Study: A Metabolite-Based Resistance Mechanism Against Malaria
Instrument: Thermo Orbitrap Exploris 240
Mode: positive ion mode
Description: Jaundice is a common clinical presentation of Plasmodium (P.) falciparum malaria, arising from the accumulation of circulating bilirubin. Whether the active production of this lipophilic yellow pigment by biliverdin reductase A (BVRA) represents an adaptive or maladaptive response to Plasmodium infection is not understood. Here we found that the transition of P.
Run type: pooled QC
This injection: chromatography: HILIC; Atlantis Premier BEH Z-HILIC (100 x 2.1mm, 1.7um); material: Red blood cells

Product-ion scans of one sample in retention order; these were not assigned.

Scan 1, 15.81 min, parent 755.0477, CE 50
88.7324	100
104.4962	98
119.5661	87
152.1277	100
188.4874	91
569.4647	94

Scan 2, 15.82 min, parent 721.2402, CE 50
453.6116	53
654.3572	63
671.8635	100

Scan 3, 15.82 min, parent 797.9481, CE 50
530.2852	49
553.3127	58
654.3513	89
674.5680	50
767.4325	100
795.4786	76

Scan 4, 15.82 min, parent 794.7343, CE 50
84.0806	69
86.0960	63
110.0714	100
160.1993	53

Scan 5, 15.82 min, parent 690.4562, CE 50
84.0805	64
86.0967	82
110.0716	100
551.1003	29

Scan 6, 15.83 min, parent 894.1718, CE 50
412.2200	67
441.1882	64
654.3536	100
750.4320	74
789.9190	78

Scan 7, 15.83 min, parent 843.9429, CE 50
466.2780	68
467.1876	90
546.2575	71
637.3265	82
654.3561	100
767.4420	92
783.4072	67
814.4144	82
836.1743	64

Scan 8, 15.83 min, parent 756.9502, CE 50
466.2839	33
490.6631	24
524.2449	27
553.3097	83
596.8406	28
654.3568	100
728.9094	32

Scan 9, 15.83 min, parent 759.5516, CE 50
553.3051	60
654.3465	100
756.3942	77

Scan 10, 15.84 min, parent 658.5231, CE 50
70.0650	93
84.0807	95
86.0968	59
100.0966	51
110.0712	100
120.0807	57
397.0868	45
466.7729	48

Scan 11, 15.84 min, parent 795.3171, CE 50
84.0808	56
91.0276	39
110.0711	100
152.9176	42
678.7963	38

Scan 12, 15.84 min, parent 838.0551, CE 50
110.0715	100
120.0807	32
311.9804	27
784.4077	29

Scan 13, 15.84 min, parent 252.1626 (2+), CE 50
56.0495	6
58.0652	8
84.0446	12
84.0807	100
85.0645	5
100.0755	24
117.1021	33
127.0864	5
129.1028	11
133.5968	6
169.0968	8
183.1494	7
228.1714	8
228.4262	6
243.1574	5
243.6507	5
252.1628	12
375.2240	13

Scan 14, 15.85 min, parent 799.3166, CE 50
405.2261	49
467.1889	65
527.1675	49
767.4440	100

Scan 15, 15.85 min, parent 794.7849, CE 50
86.0964	75
98.0396	53
110.0714	100
378.9623	65

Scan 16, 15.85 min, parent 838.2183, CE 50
110.0716	100
126.0026	31
129.1022	57
377.9280	30
401.9982	34

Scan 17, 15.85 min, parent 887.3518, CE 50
110.0712	100
120.0812	21
129.1024	31
181.1664	15

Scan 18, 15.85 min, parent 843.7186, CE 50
553.3094	64
654.3593	100
742.4269	42
772.4175	57
780.4459	46
816.0312	44
820.4843	65
841.2521	45

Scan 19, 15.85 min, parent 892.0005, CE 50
617.6588	61
654.3621	100
767.4477	93
807.4196	66

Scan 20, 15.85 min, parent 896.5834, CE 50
654.3657	100
756.1434	62
767.4413	82
769.4315	65
813.4302	63
825.9144	63

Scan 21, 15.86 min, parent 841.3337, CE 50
400.1644	28
466.2755	30
467.1900	35
538.2244	20
553.3067	44
637.3250	25
654.3574	100
655.3632	35
656.3683	41
749.4420	30
750.4414	27
767.4413	99
768.4417	34
772.4282	32
772.9262	21
795.4202	22
813.4249	26
820.4823	36

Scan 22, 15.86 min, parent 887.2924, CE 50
413.9826	76
414.9896	94
431.5254	74
450.6759	79
455.0522	70
464.8700	77
496.6002	85
515.5642	72
526.1628	100
527.0125	81
532.0120	79
558.1341	72
594.0993	72
829.8224	79
866.5902	97

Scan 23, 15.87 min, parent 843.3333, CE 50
546.2653	69
654.3589	100
728.6603	57
765.7150	64
767.4487	92

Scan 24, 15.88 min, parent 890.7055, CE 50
400.1601	21
466.2763	23
467.1890	33
524.2496	23
546.2598	25
553.3109	61
637.3340	26
654.3573	100
655.3538	39
656.3672	27
749.4467	31
767.4413	93
768.4435	52
772.4207	35
772.9301	23
813.4232	29
820.4857	27
866.5087	41

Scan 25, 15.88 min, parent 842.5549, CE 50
767.4525	100
794.7975	94
831.4672	90

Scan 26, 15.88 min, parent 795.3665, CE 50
84.0807	76
110.0712	100
152.1443	57
255.0329	42
440.5213	43

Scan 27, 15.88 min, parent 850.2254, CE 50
850.3284	100
913.5201	69
1049.5536	71
1054.5983	76
1553.6542	73
3911.2388	72

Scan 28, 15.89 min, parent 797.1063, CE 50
412.2167	22
467.1895	43
476.2612	25
497.2127	22
524.2432	26
538.2260	24
553.3099	42
654.3573	97
655.3636	34
656.3648	24
693.3876	29
749.4443	42
750.4373	23
767.4396	100
768.4473	41
772.4235	22
772.9352	31
773.4277	25

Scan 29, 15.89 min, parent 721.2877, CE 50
654.3633	100

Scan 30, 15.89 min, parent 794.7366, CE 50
110.0712	100
120.0808	46
129.1033	65
444.1004	52
463.8495	55

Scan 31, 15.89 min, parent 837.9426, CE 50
110.0715	100
120.0817	34
129.1029	22
191.0566	21
293.1927	24

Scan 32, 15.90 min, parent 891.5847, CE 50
400.1615	31
467.1852	26
476.2629	28
499.4950	23
553.3067	62
599.3428	26
654.3584	86
655.3549	42
693.3874	32
749.4428	58
750.4338	33
767.4422	100
768.4371	39
820.4825	37
828.4601	39
831.4612	31
866.5092	37
882.2595	35

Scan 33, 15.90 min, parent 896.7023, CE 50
654.3701	60
767.4351	100
811.4114	61
818.4661	54
844.1765	47
889.7897	58

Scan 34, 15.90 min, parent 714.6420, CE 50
84.0445	45
84.0807	100
86.0965	52
110.0716	31
124.1155	31
129.1019	34
442.2913	27

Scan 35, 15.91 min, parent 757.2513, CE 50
400.1635	44
467.1892	35
479.2761	45
493.2491	41
538.2299	31
553.3112	62
600.2804	29
654.3576	100

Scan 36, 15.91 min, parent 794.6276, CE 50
84.0807	92
110.0711	98
120.0812	100
595.0893	87

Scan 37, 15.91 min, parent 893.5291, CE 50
600.3185	41
654.3588	80
655.3608	70
729.4222	56
767.4429	100
768.4442	46
842.6669	53
866.5134	55

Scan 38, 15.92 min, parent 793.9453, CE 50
96.0996	75
110.0713	100
121.7100	63
338.4573	70
413.3362	68

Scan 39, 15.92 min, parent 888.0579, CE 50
593.5638	100

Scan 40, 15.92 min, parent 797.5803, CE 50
400.1614	21
467.1888	33
476.2519	24
524.2424	25
538.2242	30
553.3083	49
637.3209	27
654.3611	98
655.3615	30
656.3645	29
693.3779	28
749.4407	35
750.4265	22
751.4364	22
767.4390	100
768.4379	38
775.4455	23
791.4069	29

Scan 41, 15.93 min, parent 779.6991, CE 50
437.5378	86
602.2070	100
678.5821	90

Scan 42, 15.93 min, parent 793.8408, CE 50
84.0806	52
110.0711	100
110.1251	52
125.9451	48
362.4087	49
721.3881	53

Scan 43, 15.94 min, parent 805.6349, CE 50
553.3226	96
675.9600	100

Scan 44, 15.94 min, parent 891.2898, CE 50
400.1618	29
412.2214	26
466.2785	29
467.1887	33
524.2487	34
553.3109	59
554.2939	42
637.3353	37
654.3574	97
655.3632	43
749.4489	35
750.4373	30
767.4413	100
768.4509	45
772.4285	35
775.4357	28
820.4873	39
866.5155	37

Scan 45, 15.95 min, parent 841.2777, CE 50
445.2090	23
467.1886	43
538.2288	35
553.3068	36
637.3346	26
654.3580	100
655.3632	28
656.3659	23
693.3816	26
749.4407	34
767.4407	100
768.4502	42
772.4260	35
772.9283	23
807.4310	20
813.4280	29
820.4847	32
822.4069	25

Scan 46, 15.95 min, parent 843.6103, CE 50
482.2023	33
499.2676	39
553.3129	40
637.3307	87
654.3622	78
767.4394	100
772.9332	48
838.6736	57

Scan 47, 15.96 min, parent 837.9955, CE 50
110.0713	100
111.5633	32
129.1020	39
135.2868	32
196.0644	35

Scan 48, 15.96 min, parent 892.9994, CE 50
524.2510	64
654.3654	86
693.0049	56
767.4492	100
768.4587	58
772.9301	72
877.9901	95

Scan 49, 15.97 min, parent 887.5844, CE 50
412.1809	100
435.2486	68
470.8940	73
472.1868	75
483.3559	83
619.4940	68
642.3765	71
656.2872	87
750.2241	71
768.5984	68
772.7091	76
782.2547	67
795.9731	79
822.1041	74
825.2335	80

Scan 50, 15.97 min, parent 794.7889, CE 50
110.0714	100
123.8473	64
123.8596	65
136.0224	68
227.1299	70

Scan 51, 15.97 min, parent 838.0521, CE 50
110.0714	100
120.0806	34
129.1031	31
297.0074	31
381.8399	28
410.9470	27
483.6685	28

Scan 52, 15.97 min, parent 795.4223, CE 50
84.0808	69
98.0078	40
109.8869	44
110.0716	100
129.1022	51
289.8981	41
620.1597	45

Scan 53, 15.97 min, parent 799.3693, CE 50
553.3080	56
654.3563	94
767.4495	100
772.9258	64

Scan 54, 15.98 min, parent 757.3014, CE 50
467.1896	67
476.2737	33
484.2937	31
553.3115	55
607.3448	32
654.3622	100
655.3724	45
749.4467	35

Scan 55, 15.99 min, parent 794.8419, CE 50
85.4359	68
110.0712	100
128.3213	57
137.9861	61
188.4143	70
227.6362	75
251.6194	65
263.5378	54

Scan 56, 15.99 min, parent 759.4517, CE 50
654.3605	100

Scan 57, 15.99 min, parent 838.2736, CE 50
110.0713	100
119.8775	25
120.0810	25
140.5659	28
153.6048	28

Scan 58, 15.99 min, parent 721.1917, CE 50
721.3807	100
810.4260	32
880.4604	52
977.5160	37
999.5037	34

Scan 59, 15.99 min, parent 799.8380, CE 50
528.2971	67
654.3619	100
706.4299	75
753.6503	60
767.4346	98

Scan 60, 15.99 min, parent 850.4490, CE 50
554.2769	64
585.1776	53
654.3544	100
767.4442	62

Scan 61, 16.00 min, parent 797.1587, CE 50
466.2731	23
467.1875	32
524.2471	25
538.2213	26
553.3089	55
554.2872	25
607.3516	26
637.3336	45
654.3572	100
655.3610	33
656.3605	24
693.3838	20
749.4435	30
767.4446	90
768.4434	39
772.4273	39
777.4252	21
791.4136	21

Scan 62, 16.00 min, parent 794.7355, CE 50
84.0804	72
86.0962	48
87.8622	43
110.0716	100
129.1022	44
178.9072	39
219.0316	37

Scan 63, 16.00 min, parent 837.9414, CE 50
110.0713	100
120.0808	61
177.4452	35
228.4117	46
242.5627	44
685.8367	44

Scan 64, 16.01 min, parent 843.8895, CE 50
405.2224	35
416.7576	34
654.3591	100
749.4335	42
767.4330	54
768.4468	53

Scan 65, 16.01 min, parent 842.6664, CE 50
569.0202	44
654.3587	83
676.0026	52
767.4482	100

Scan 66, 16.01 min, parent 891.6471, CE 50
425.2157	31
467.1883	48
524.2487	48
536.2964	34
547.8619	32
553.3071	70
554.3015	41
637.3342	47
654.3558	100
655.3569	43
656.3675	42
693.3796	42
756.3927	41
767.4496	74
772.4273	41
820.4896	40
851.4525	50
866.5085	54

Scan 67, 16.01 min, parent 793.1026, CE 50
110.0716	100
190.8701	59
287.7710	59
327.7340	61
508.9566	64
541.0386	71
570.9337	73
606.2001	62
616.2294	61
648.5157	61

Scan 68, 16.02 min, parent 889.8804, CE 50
524.2477	25
527.8018	32
553.3049	71
654.3589	98
655.3584	34
726.3888	43
749.4487	38
767.4440	100
768.4481	36
772.4235	39
772.9348	35
808.4461	30
820.4757	37
866.5184	35
886.4261	46

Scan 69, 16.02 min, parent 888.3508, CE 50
532.2469	96
694.4220	100

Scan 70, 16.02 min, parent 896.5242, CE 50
654.3586	100
767.4391	87

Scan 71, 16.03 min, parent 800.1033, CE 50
654.3613	96
749.4267	100

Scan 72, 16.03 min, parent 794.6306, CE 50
110.0714	100
120.0813	43
278.6927	40
340.9136	52
630.5007	41

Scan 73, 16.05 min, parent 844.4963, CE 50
466.2769	63
553.3198	92
654.3572	100
767.4391	79
842.2322	88

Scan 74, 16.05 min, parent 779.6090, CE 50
490.1083	77
508.4196	88
514.5984	86
532.1099	84
540.9265	75
558.9107	73
563.6659	81
571.6899	79
609.4617	92
612.3188	81
638.6382	79
702.6335	89
765.7064	100
770.7198	77
